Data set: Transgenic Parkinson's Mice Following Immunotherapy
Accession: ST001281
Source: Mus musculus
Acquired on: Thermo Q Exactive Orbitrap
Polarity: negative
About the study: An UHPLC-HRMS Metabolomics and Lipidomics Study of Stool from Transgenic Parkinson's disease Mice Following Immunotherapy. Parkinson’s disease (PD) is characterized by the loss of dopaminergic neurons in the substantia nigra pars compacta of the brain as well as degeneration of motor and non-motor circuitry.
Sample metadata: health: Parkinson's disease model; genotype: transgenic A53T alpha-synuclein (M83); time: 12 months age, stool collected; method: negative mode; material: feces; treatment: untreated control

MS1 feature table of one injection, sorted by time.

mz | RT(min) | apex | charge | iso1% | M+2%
312.172 | 2.02 | 1.3e4 | - | - | -
405.301 | 2.04 | 3.4e4 | - | - | -
819.795 | 2.04 | 1.2e4 | - | - | -
212.882 | 2.05 | 2.9e4 | - | - | -
384.866 | 2.05 | 2.0e4 | - | - | -
1092.739 | 2.06 | 1.4e4 | - | - | -
976.761 | 2.07 | 1.7e4 | - | - | -
954.770 | 2.08 | 3.0e4 | - | - | -
212.897 | 2.08 | 2.1e4 | - | - | -
356.105 | 2.10 | 2.7e4 | - | - | -
602.850 | 2.10 | 1.3e4 | - | - | -
248.985 | 2.10 | 1.6e4 | - | - | -
248.915 | 2.11 | 2.1e4 | - | - | -
248.928 | 2.12 | 2.3e4 | - | - | -
384.872 | 2.12 | 1.4e4 | - | - | -
1036.797 | 2.12 | 1.3e4 | - | - | -
686.839 | 2.12 | 1.2e4 | - | - | -
249.001 | 2.13 | 3.2e4 | - | - | -
212.944 | 2.13 | 2.5e4 | - | - | -
385.013 | 2.13 | 2.1e4 | - | - | -
502.965 | 2.13 | 1.3e4 | - | - | -
650.811 | 2.14 | 1.7e4 | - | - | -
1210.742 | 2.15 | 1.4e4 | - | - | -
248.924 | 2.16 | 3.2e4 | - | - | -
212.882 | 2.16 | 2.8e4 | - | - | -
248.992 | 2.16 | 2.5e4 | - | - | -
384.865 | 2.16 | 1.9e4 | - | - | -
212.936 | 2.16 | 1.8e4 | - | - | -
384.997 | 2.16 | 1.6e4 | - | - | -
594.837 | 2.16 | 1.4e4 | - | - | -
248.932 | 2.16 | 1.4e4 | - | - | -
248.919 | 2.17 | 4.0e4 | - | - | -
384.856 | 2.17 | 2.6e4 | - | - | -
249.005 | 2.17 | 1.9e4 | - | - | -
212.877 | 2.17 | 2.5e4 | - | - | -
520.877 | 2.17 | 1.6e4 | - | - | -
416.873 | 2.19 | 1.6e4 | - | - | -
614.818 | 2.19 | 2.0e4 | - | - | -
823.818 | 2.20 | 1.4e4 | - | - | -
670.861 | 2.20 | 1.4e4 | - | - | -
